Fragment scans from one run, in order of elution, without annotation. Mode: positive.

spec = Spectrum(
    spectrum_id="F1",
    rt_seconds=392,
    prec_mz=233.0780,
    mz=np.array([86.095, 87.042, 105.033, 116.072, 139.019, 161.008, 172.097, 177.074, 179.000, 184.055, 191.121, 195.105, 197.014, 202.978, 209.070, 212.074, 215.026, 215.093, 218.077, 231.103, 233.080]),
    i=np.array([221, 288, 403, 283, 226, 216, 999, 317, 144, 91, 197, 120, 216, 91, 279, 135, 211, 207, 259, 96, 970])
)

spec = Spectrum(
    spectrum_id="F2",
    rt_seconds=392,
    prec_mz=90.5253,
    mz=np.array([79.020, 82.519, 86.023, 87.512, 88.023, 88.523, 90.523]),
    i=np.array([999, 504, 524, 223, 960, 562, 562])
)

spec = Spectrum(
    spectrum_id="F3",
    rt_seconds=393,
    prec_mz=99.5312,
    mz=np.array([88.000, 88.020, 89.967, 97.030, 98.015]),
    i=np.array([984, 939, 75, 954, 999])
)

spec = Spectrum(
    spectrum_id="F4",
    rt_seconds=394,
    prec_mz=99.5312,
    mz=np.array([79.020, 88.023, 97.010, 97.025]),
    i=np.array([427, 999, 598, 376])
)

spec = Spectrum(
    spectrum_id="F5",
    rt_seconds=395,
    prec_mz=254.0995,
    mz=np.array([87.048, 95.081, 105.035, 107.089, 133.085, 141.132, 163.078, 168.080, 172.098, 173.107, 193.123, 211.079, 213.038, 217.189, 219.133, 237.147, 237.175, 237.221, 239.126, 251.812, 251.923, 254.103]),
    i=np.array([511, 318, 318, 422, 318, 363, 392, 414, 999, 481, 548, 577, 377, 215, 207, 237, 281, 363, 237, 237, 207, 866])
)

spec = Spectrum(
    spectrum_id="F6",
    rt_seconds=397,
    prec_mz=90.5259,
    mz=np.array([76.762, 88.023, 90.526]),
    i=np.array([84, 999, 662])
)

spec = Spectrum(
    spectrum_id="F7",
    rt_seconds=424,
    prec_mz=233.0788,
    mz=np.array([85.105, 86.097, 87.042, 105.035, 114.959, 121.101, 130.086, 135.111, 149.955, 158.077, 170.958, 172.099, 173.094, 192.103, 201.116, 202.138, 233.080]),
    i=np.array([196, 135, 164, 138, 164, 157, 157, 141, 116, 177, 125, 145, 145, 235, 190, 202, 999])
)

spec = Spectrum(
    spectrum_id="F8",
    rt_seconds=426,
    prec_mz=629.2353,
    mz=np.array([164.080, 189.014, 196.109, 261.110, 262.106, 287.335, 325.230, 327.183, 337.105, 351.696, 365.135, 391.305, 401.379, 409.122, 410.133, 427.357, 445.432, 448.311, 509.215, 546.409, 569.285, 629.235]),
    i=np.array([65, 41, 41, 174, 49, 54, 41, 40, 83, 45, 56, 52, 37, 203, 57, 43, 40, 37, 49, 64, 40, 999])
)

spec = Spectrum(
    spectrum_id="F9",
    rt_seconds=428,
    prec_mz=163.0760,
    mz=np.array([92.017, 100.872, 105.005, 105.035, 111.109, 143.056, 158.037, 163.073]),
    i=np.array([250, 514, 287, 999, 235, 59, 485, 691])
)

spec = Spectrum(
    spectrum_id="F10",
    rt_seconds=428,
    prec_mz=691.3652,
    mz=np.array([99.085, 117.089, 226.124, 255.133, 287.143, 337.111, 337.172, 351.181, 355.280, 365.145, 375.658, 376.314, 458.169, 501.367, 571.413, 591.438, 612.405, 625.294, 688.342, 688.415, 689.451, 691.364]),
    i=np.array([142, 169, 132, 166, 132, 173, 152, 152, 272, 217, 156, 142, 188, 161, 202, 226, 132, 137, 132, 173, 241, 999])
)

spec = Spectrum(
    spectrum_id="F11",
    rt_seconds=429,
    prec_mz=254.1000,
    mz=np.array([87.044, 101.062, 139.103, 158.996, 160.104, 163.077, 167.990, 171.919, 172.098, 173.096, 195.183, 199.169, 201.133, 207.209, 209.186, 214.088, 214.216, 219.218, 231.169, 238.150, 239.151, 254.103]),
    i=np.array([465, 123, 103, 109, 132, 247, 115, 166, 740, 258, 141, 149, 166, 92, 158, 112, 89, 109, 175, 149, 169, 999])
)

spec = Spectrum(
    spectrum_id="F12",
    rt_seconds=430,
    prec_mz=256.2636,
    mz=np.array([88.050, 89.061, 91.123, 95.085, 117.089, 139.070, 141.960, 163.073, 172.096, 173.104, 195.077, 200.209, 201.124, 201.914, 214.210, 222.978, 239.123, 239.154, 240.179, 241.215, 254.134, 256.263]),
    i=np.array([58, 43, 39, 52, 54, 50, 41, 47, 35, 129, 39, 55, 34, 39, 28, 44, 61, 53, 32, 30, 59, 999])
)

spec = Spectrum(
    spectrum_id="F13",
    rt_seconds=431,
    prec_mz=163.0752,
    mz=np.array([97.995, 98.009, 101.955, 105.032, 106.040, 107.073, 115.125, 131.029, 139.984]),
    i=np.array([299, 280, 47, 999, 541, 625, 112, 149, 728])
)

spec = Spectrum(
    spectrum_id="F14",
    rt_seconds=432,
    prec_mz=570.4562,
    mz=np.array([102.069, 127.145, 131.090, 133.083, 148.089, 166.090, 177.112, 190.119, 210.115, 243.140, 254.099, 261.132, 287.177, 337.104, 338.120, 366.144, 374.261, 553.520, 567.355, 567.879, 568.384, 570.459]),
    i=np.array([251, 224, 224, 330, 243, 224, 292, 243, 327, 258, 456, 270, 349, 790, 437, 262, 236, 330, 349, 676, 782, 999])
)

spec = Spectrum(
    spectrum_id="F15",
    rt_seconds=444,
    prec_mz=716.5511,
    mz=np.array([89.059, 117.085, 157.104, 175.097, 177.110, 185.114, 255.193, 256.093, 275.859, 286.295, 337.115, 397.267, 407.147, 483.320, 489.349, 493.845, 652.495, 680.939, 699.518, 700.521, 713.445, 716.545]),
    i=np.array([101, 112, 93, 91, 150, 125, 105, 96, 93, 132, 98, 117, 91, 100, 96, 107, 107, 93, 191, 194, 115, 999])
)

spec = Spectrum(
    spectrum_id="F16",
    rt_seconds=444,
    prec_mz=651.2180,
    mz=np.array([115.031, 145.113, 180.132, 197.062, 197.118, 209.114, 210.121, 220.096, 292.100, 317.209, 321.238, 337.103, 338.108, 339.105, 340.261, 375.235, 383.199, 505.328, 567.342, 613.402, 648.446, 649.429]),
    i=np.array([53, 45, 34, 36, 45, 33, 32, 33, 41, 37, 35, 999, 250, 33, 35, 36, 45, 38, 35, 45, 74, 196])
)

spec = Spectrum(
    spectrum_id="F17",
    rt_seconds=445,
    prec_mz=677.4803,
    mz=np.array([180.175, 223.100, 242.155, 257.128, 259.118, 261.151, 333.196, 337.106, 338.107, 338.152, 357.211, 360.014, 365.135, 366.140, 367.144, 415.019, 465.819, 598.512, 674.535, 674.635, 675.455, 677.482]),
    i=np.array([27, 22, 22, 23, 24, 22, 24, 216, 39, 34, 23, 26, 469, 155, 25, 24, 22, 22, 35, 23, 31, 999])
)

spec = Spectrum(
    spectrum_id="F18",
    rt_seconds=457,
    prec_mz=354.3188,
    mz=np.array([77.008, 99.066, 117.072, 124.086, 125.138, 131.088, 141.118, 145.106, 147.082, 155.184, 177.167, 255.168, 255.216, 302.255, 313.290, 321.316, 324.238, 331.306, 332.310, 333.300, 348.259, 354.319]),
    i=np.array([237, 436, 246, 336, 317, 241, 298, 260, 289, 298, 412, 303, 251, 256, 398, 246, 246, 999, 829, 346, 241, 719])
)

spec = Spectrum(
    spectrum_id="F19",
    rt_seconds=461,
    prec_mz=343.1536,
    mz=np.array([86.095, 98.060, 105.034, 106.034, 111.091, 159.124, 161.094, 163.075, 164.078, 169.198, 178.163, 216.065, 223.062, 268.072, 283.222, 301.154, 302.242, 305.100, 314.150, 323.233, 325.227, 327.212]),
    i=np.array([182, 154, 839, 248, 137, 151, 174, 999, 370, 131, 134, 142, 171, 117, 179, 159, 157, 154, 151, 120, 117, 157])
)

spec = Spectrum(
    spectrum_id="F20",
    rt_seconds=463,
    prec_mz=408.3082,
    mz=np.array([81.021, 94.031, 133.092, 149.095, 156.137, 164.106, 189.158, 220.163, 221.174, 247.174, 247.224, 250.175, 267.285, 316.236, 320.251, 337.685, 360.328, 362.300, 365.129, 365.178, 373.301, 392.396]),
    i=np.array([204, 258, 211, 204, 215, 250, 188, 380, 434, 204, 234, 999, 196, 211, 196, 196, 192, 192, 234, 292, 223, 192])
)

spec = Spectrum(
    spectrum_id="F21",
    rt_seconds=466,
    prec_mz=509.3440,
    mz=np.array([89.062, 109.105, 133.091, 135.097, 177.108, 197.078, 217.159, 257.253, 267.160, 275.258, 279.158, 283.178, 299.312, 342.263, 365.141, 469.362, 472.347, 473.367, 493.406, 494.415, 507.324, 509.346]),
    i=np.array([146, 103, 201, 96, 103, 151, 101, 136, 101, 113, 118, 174, 100, 138, 95, 133, 96, 103, 387, 196, 131, 999])
)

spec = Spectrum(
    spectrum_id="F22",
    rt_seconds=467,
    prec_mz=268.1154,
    mz=np.array([85.102, 87.044, 113.137, 172.101, 173.095, 175.114, 186.110, 187.122, 188.104, 214.097, 220.111, 221.094, 226.993, 228.108, 229.210, 231.163, 233.081, 250.122, 251.122, 252.125, 266.171, 268.117]),
    i=np.array([174, 178, 245, 83, 220, 162, 294, 294, 216, 191, 187, 257, 170, 116, 199, 216, 232, 203, 299, 158, 149, 999])
)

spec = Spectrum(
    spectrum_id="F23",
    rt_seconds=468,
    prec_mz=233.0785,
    mz=np.array([87.044, 105.033, 116.068, 130.086, 133.108, 144.102, 172.097, 172.177, 173.102, 187.118, 190.102, 210.144, 216.126, 233.079]),
    i=np.array([236, 122, 127, 81, 147, 79, 323, 25, 92, 109, 107, 81, 99, 999])
)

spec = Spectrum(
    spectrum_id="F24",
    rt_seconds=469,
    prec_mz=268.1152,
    mz=np.array([87.046, 97.100, 100.075, 100.122, 101.060, 115.076, 143.085, 172.096, 173.097, 178.123, 181.065, 182.067, 186.116, 186.144, 187.099, 194.076, 195.124, 208.092, 225.068, 227.130, 238.156, 251.171]),
    i=np.array([388, 253, 376, 253, 370, 270, 335, 999, 282, 259, 153, 259, 546, 294, 206, 335, 294, 259, 311, 347, 247, 364])
)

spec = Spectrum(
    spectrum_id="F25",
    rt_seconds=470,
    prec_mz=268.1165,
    mz=np.array([83.085, 99.112, 101.058, 105.035, 109.100, 133.105, 139.110, 166.085, 172.097, 186.113, 186.140, 187.118, 238.166, 238.985, 243.041, 246.100, 250.143, 251.182, 253.190, 257.252, 266.178, 268.113]),
    i=np.array([149, 200, 235, 208, 212, 192, 172, 208, 423, 533, 274, 161, 262, 200, 259, 255, 157, 239, 208, 165, 219, 999])
)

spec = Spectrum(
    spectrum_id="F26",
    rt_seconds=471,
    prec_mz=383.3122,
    mz=np.array([106.038, 114.088, 121.094, 135.016, 144.071, 147.007, 166.170, 184.886, 187.006, 191.181, 296.110, 301.205, 303.297, 317.329, 321.312, 331.687, 336.039, 338.343, 339.344, 359.188, 381.286, 383.313]),
    i=np.array([95, 74, 121, 99, 79, 99, 79, 74, 113, 73, 84, 97, 96, 96, 89, 81, 83, 671, 245, 84, 180, 999])
)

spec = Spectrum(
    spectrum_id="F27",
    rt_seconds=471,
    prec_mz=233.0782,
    mz=np.array([87.042, 135.118, 146.075, 172.097, 172.127, 172.146, 173.101, 180.084, 184.211, 197.109, 214.146, 216.147, 217.063, 233.079]),
    i=np.array([209, 126, 36, 196, 119, 45, 92, 63, 171, 115, 90, 85, 90, 999])
)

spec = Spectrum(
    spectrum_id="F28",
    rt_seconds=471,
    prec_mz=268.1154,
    mz=np.array([85.100, 95.086, 101.063, 137.136, 141.146, 146.959, 170.117, 172.097, 181.126, 186.111, 187.115, 187.232, 192.180, 195.082, 207.108, 209.131, 221.144, 238.165, 249.153, 251.179, 266.256, 268.116]),
    i=np.array([312, 267, 407, 305, 261, 318, 452, 891, 293, 846, 172, 140, 293, 286, 261, 312, 388, 248, 356, 267, 356, 999])
)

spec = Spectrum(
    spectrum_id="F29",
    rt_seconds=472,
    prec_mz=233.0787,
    mz=np.array([87.045, 127.071, 130.978, 160.161, 171.937, 172.097, 173.081, 174.068, 186.110, 206.140, 212.143, 215.093, 217.121, 233.079]),
    i=np.array([189, 138, 173, 147, 102, 541, 183, 208, 138, 166, 166, 125, 147, 999])
)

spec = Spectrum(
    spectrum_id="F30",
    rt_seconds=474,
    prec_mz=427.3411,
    mz=np.array([133.101, 135.127, 171.140, 177.130, 184.120, 195.147, 226.951, 236.239, 245.156, 267.178, 269.076, 283.239, 313.185, 361.310, 364.218, 381.320, 381.360, 391.180, 407.324, 412.363, 425.331, 427.339]),
    i=np.array([78, 85, 76, 68, 68, 69, 74, 69, 64, 62, 74, 84, 80, 72, 65, 84, 69, 78, 62, 82, 65, 999])
)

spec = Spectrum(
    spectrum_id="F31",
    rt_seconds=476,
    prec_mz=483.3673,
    mz=np.array([89.995, 93.071, 97.099, 116.055, 125.095, 125.116, 135.080, 155.114, 171.107, 243.155, 247.137, 254.098, 275.031, 307.277, 337.111, 377.283, 435.356, 445.370, 465.372, 467.372, 481.356, 483.368]),
    i=np.array([93, 114, 162, 165, 170, 93, 115, 94, 94, 140, 94, 150, 115, 108, 175, 93, 123, 97, 118, 120, 155, 999])
)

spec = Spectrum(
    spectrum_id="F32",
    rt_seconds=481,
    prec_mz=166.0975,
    mz=np.array([106.063, 107.058, 120.081, 124.087, 124.840, 125.083, 166.096]),
    i=np.array([100, 145, 130, 441, 70, 85, 999])
)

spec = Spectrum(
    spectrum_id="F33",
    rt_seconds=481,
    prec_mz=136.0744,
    mz=np.array([94.041, 94.064, 100.007, 136.076]),
    i=np.array([314, 41, 223, 999])
)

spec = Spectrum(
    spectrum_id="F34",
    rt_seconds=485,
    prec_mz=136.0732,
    mz=np.array([78.918, 80.953, 108.048, 110.062, 119.032, 121.044, 136.076]),
    i=np.array([30, 341, 329, 207, 286, 238, 999])
)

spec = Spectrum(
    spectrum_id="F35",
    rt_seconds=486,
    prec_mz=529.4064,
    mz=np.array([121.101, 134.091, 154.093, 158.964, 164.116, 175.143, 187.143, 191.204, 205.154, 213.167, 221.089, 249.192, 337.108, 337.278, 359.249, 409.220, 439.353, 467.356, 491.300, 491.375, 527.334, 529.409]),
    i=np.array([130, 166, 133, 133, 151, 143, 166, 133, 192, 140, 204, 161, 164, 140, 230, 161, 135, 215, 143, 169, 148, 999])
)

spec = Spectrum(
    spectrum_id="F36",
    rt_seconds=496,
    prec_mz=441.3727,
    mz=np.array([83.089, 96.037, 133.101, 139.136, 163.147, 174.113, 188.006, 191.184, 207.175, 215.181, 224.245, 233.087, 236.172, 283.276, 287.243, 393.180, 397.469, 409.466, 423.365, 424.089, 439.394, 441.371]),
    i=np.array([75, 74, 71, 69, 73, 74, 73, 84, 80, 71, 91, 80, 73, 88, 145, 78, 84, 70, 150, 73, 120, 999])
)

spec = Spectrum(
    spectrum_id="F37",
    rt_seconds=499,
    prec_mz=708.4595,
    mz=np.array([166.132, 177.114, 201.110, 232.135, 249.152, 254.143, 318.216, 365.136, 366.141, 427.326, 471.345, 485.338, 541.318, 632.465, 697.468, 697.971, 698.487, 703.395, 705.984, 706.486, 706.638, 708.467]),
    i=np.array([67, 79, 80, 72, 74, 63, 64, 590, 168, 68, 73, 79, 64, 65, 67, 97, 87, 119, 353, 329, 113, 999])
)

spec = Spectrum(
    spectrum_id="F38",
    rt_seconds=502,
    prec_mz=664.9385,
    mz=np.array([87.046, 135.007, 177.111, 180.102, 188.101, 223.160, 249.113, 327.073, 337.103, 338.098, 351.182, 365.142, 383.136, 439.204, 495.270, 620.408, 653.940, 661.967, 662.452, 662.962, 663.320, 664.936]),
    i=np.array([89, 108, 179, 101, 195, 114, 102, 127, 179, 108, 99, 107, 108, 170, 181, 90, 120, 263, 161, 135, 135, 999])
)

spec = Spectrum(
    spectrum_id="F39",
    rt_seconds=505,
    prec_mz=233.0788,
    mz=np.array([87.046, 113.963, 158.085, 172.097, 188.107, 192.114, 194.068, 203.769, 217.095, 225.202, 233.078]),
    i=np.array([160, 61, 131, 387, 131, 142, 107, 13, 104, 13, 999])
)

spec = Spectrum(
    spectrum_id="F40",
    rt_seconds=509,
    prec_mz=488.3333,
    mz=np.array([90.975, 99.071, 99.118, 123.116, 177.114, 232.120, 233.115, 254.100, 254.283, 255.097, 297.261, 337.108, 338.109, 351.195, 352.211, 358.267, 437.233, 466.017, 477.839, 485.299, 486.354, 488.334]),
    i=np.array([555, 495, 546, 495, 529, 478, 470, 999, 495, 435, 435, 785, 504, 777, 504, 461, 427, 427, 470, 452, 461, 819])
)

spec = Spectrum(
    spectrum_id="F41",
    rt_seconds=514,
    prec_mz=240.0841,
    mz=np.array([85.103, 88.047, 105.031, 115.076, 141.981, 158.080, 163.076, 172.096, 186.219, 200.086, 224.114, 232.256, 240.083]),
    i=np.array([197, 280, 261, 275, 137, 270, 211, 999, 238, 202, 188, 110, 266])
)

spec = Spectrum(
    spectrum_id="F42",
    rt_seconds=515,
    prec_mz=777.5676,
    mz=np.array([104.104, 113.132, 117.093, 163.077, 172.125, 177.108, 241.149, 243.183, 280.108, 303.223, 338.113, 355.288, 369.263, 388.309, 414.264, 436.377, 438.335, 509.003, 711.267, 774.588, 775.532, 777.571]),
    i=np.array([100, 120, 134, 128, 106, 108, 114, 128, 110, 122, 112, 110, 136, 126, 156, 108, 112, 118, 112, 104, 118, 999])
)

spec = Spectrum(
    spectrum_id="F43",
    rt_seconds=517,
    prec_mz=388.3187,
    mz=np.array([148.070, 149.023, 149.831, 167.033, 173.149, 190.901, 192.059, 199.119, 223.008, 223.885, 231.151, 233.075, 252.877, 277.165, 305.225, 342.322, 343.818, 356.245, 370.349, 386.190, 386.288, 388.318]),
    i=np.array([115, 133, 59, 161, 59, 120, 100, 95, 138, 77, 84, 105, 123, 125, 151, 110, 125, 107, 158, 107, 87, 999])
)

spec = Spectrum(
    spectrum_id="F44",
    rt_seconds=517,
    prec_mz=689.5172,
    mz=np.array([113.131, 117.091, 158.075, 210.061, 213.154, 254.095, 268.121, 275.272, 307.201, 332.216, 337.100, 349.154, 365.142, 467.834, 489.785, 531.404, 678.417, 686.462, 686.807, 686.928, 687.495, 689.514]),
    i=np.array([85, 85, 87, 113, 103, 93, 85, 91, 88, 88, 83, 95, 101, 83, 91, 85, 101, 131, 87, 83, 165, 999])
)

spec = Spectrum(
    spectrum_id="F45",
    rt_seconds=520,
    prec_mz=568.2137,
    mz=np.array([99.041, 107.967, 163.081, 172.100, 174.150, 211.065, 221.162, 249.147, 251.171, 254.099, 255.124, 271.934, 272.199, 311.232, 337.105, 338.107, 339.120, 365.134, 416.268, 496.943, 505.901, 539.492]),
    i=np.array([142, 150, 148, 406, 153, 140, 169, 185, 193, 400, 183, 185, 150, 161, 999, 258, 148, 185, 140, 148, 142, 150])
)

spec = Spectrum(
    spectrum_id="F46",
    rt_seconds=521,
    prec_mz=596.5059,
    mz=np.array([115.114, 172.095, 175.996, 177.119, 194.075, 207.175, 227.133, 250.987, 254.100, 255.963, 297.254, 302.210, 327.198, 330.255, 337.104, 358.793, 365.136, 366.142, 441.330, 576.433, 579.483, 596.502]),
    i=np.array([176, 218, 227, 170, 182, 209, 179, 248, 203, 230, 191, 233, 191, 212, 629, 179, 999, 835, 194, 182, 188, 209])
)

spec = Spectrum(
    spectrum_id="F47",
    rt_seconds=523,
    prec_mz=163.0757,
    mz=np.array([89.062, 99.955, 105.032, 124.962, 127.979, 128.959, 135.044, 135.090]),
    i=np.array([666, 710, 999, 144, 500, 566, 666, 500])
)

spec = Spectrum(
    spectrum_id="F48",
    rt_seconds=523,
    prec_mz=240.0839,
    mz=np.array([86.056, 87.042, 105.035, 124.108, 154.081, 158.080, 159.081, 163.076, 172.096, 172.130, 180.066, 186.222, 194.070, 200.141, 211.085, 223.005, 223.201, 238.119]),
    i=np.array([317, 222, 280, 291, 285, 254, 259, 555, 999, 360, 174, 185, 259, 248, 317, 227, 254, 137])
)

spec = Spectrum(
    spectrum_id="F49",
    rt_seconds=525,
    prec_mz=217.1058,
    mz=np.array([80.950, 82.946, 87.046, 90.977, 101.056, 144.102, 155.952, 156.151, 158.084, 163.076, 171.093, 172.107, 174.087, 175.090, 176.115, 183.085, 199.110, 200.082, 217.104]),
    i=np.array([177, 167, 324, 200, 138, 187, 174, 183, 128, 95, 115, 108, 200, 265, 102, 98, 141, 118, 999])
)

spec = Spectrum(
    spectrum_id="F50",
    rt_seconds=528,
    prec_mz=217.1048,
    mz=np.array([80.946, 82.946, 145.075, 146.054, 157.164, 158.083, 172.097, 174.092, 174.126, 180.138, 215.128, 217.106]),
    i=np.array([141, 133, 189, 127, 152, 277, 121, 87, 147, 23, 150, 999])
)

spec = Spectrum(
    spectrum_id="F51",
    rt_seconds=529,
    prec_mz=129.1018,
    mz=np.array([85.036, 117.040, 129.105]),
    i=np.array([437, 518, 999])
)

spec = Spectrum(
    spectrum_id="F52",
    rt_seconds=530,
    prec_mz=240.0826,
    mz=np.array([97.104, 98.113, 105.031, 106.032, 112.075, 119.092, 134.096, 151.146, 155.027, 158.079, 163.074, 164.086, 172.098, 180.058, 197.090, 201.022, 223.165, 240.083]),
    i=np.array([335, 160, 149, 324, 273, 293, 340, 268, 252, 546, 283, 345, 999, 201, 201, 88, 62, 463])
)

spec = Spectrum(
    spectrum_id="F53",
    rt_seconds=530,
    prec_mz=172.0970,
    mz=np.array([87.043, 114.099, 128.044, 129.101, 153.061, 153.078, 155.065, 155.112, 172.101]),
    i=np.array([509, 383, 333, 232, 308, 207, 383, 113, 999])
)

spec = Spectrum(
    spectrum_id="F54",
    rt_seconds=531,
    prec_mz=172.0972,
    mz=np.array([87.043, 88.082, 112.073, 154.098, 172.095]),
    i=np.array([583, 228, 603, 524, 999])
)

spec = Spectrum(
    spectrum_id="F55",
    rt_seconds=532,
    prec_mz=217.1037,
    mz=np.array([80.951, 86.058, 101.064, 108.982, 146.061, 148.009, 148.111, 158.065, 158.092, 158.157, 158.961, 160.078, 163.017, 173.102, 177.109, 182.123, 190.107, 191.151, 198.032, 199.122, 200.105, 217.105]),
    i=np.array([248, 168, 129, 145, 119, 187, 122, 168, 161, 219, 68, 100, 58, 103, 139, 119, 177, 210, 97, 132, 161, 999])
)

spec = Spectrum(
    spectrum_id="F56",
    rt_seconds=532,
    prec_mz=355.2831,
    mz=np.array([89.087, 95.085, 101.056, 124.085, 164.083, 186.178, 188.126, 201.161, 211.091, 213.161, 217.080, 231.124, 284.293, 285.811, 293.233, 311.179, 332.992, 339.221, 353.211, 353.256, 353.352, 355.284]),
    i=np.array([152, 162, 125, 147, 150, 125, 142, 137, 127, 127, 187, 165, 147, 120, 122, 122, 127, 117, 115, 112, 152, 999])
)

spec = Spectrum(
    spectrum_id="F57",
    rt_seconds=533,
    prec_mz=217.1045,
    mz=np.array([80.946, 86.056, 115.091, 123.041, 134.112, 136.086, 145.071, 158.083, 160.111, 162.100, 163.099, 173.097, 174.113, 175.104, 183.096, 199.113, 200.077, 200.113, 217.106]),
    i=np.array([82, 86, 41, 130, 141, 86, 118, 141, 155, 102, 105, 89, 82, 105, 73, 127, 105, 86, 999])
)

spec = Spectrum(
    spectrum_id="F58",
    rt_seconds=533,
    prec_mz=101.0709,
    mz=np.array([98.403, 101.071]),
    i=np.array([283, 999])
)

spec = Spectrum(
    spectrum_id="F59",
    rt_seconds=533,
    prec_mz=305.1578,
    mz=np.array([98.023, 138.906, 170.971, 175.146, 189.016, 200.868, 203.063, 206.077, 219.180, 220.067, 221.953, 248.094, 263.128, 280.855, 285.283, 289.141, 289.273, 301.910, 303.114, 303.189, 305.157]),
    i=np.array([65, 65, 93, 71, 21, 52, 75, 75, 53, 79, 50, 64, 62, 67, 68, 24, 56, 55, 94, 88, 999])
)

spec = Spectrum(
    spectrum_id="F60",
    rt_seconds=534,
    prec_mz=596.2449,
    mz=np.array([81.030, 101.093, 129.096, 172.100, 201.096, 243.103, 254.099, 255.107, 269.725, 272.192, 279.157, 283.261, 322.200, 337.101, 343.220, 365.134, 365.193, 366.142, 367.145, 481.769, 482.773, 594.368]),
    i=np.array([159, 138, 151, 151, 174, 141, 290, 156, 200, 138, 143, 179, 159, 254, 141, 999, 138, 172, 190, 138, 166, 202])
)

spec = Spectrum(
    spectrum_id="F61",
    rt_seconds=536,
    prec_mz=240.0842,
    mz=np.array([87.040, 100.110, 117.087, 127.036, 133.085, 158.078, 163.082, 163.185, 172.094, 173.099, 174.047, 174.930, 180.143, 182.056, 182.985, 194.137, 195.074, 201.107, 205.039, 225.127, 240.085]),
    i=np.array([85, 233, 290, 227, 482, 363, 187, 51, 999, 346, 199, 125, 358, 290, 193, 233, 324, 165, 210, 216, 375])
)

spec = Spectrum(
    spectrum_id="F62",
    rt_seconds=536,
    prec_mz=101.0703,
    mz=np.array([100.065, 100.100, 101.037, 101.070]),
    i=np.array([221, 230, 230, 999])
)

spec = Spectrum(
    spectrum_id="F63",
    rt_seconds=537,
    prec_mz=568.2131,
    mz=np.array([133.087, 148.089, 163.111, 167.107, 172.099, 183.100, 199.150, 200.865, 205.100, 221.165, 228.048, 233.062, 254.099, 261.109, 282.025, 321.202, 337.103, 338.104, 364.981, 379.170, 565.450, 566.310]),
    i=np.array([182, 112, 161, 93, 102, 100, 99, 90, 105, 109, 131, 100, 257, 99, 99, 107, 999, 102, 129, 90, 104, 124])
)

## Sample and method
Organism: Homo sapiens
Instrument: maXis (Bruker Daltonics maXis series)
Preparation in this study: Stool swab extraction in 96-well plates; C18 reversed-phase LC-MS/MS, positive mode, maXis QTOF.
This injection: material: human stool
Project: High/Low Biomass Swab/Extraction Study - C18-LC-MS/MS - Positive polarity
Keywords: HighBiomass, LowBiomass
MassIVE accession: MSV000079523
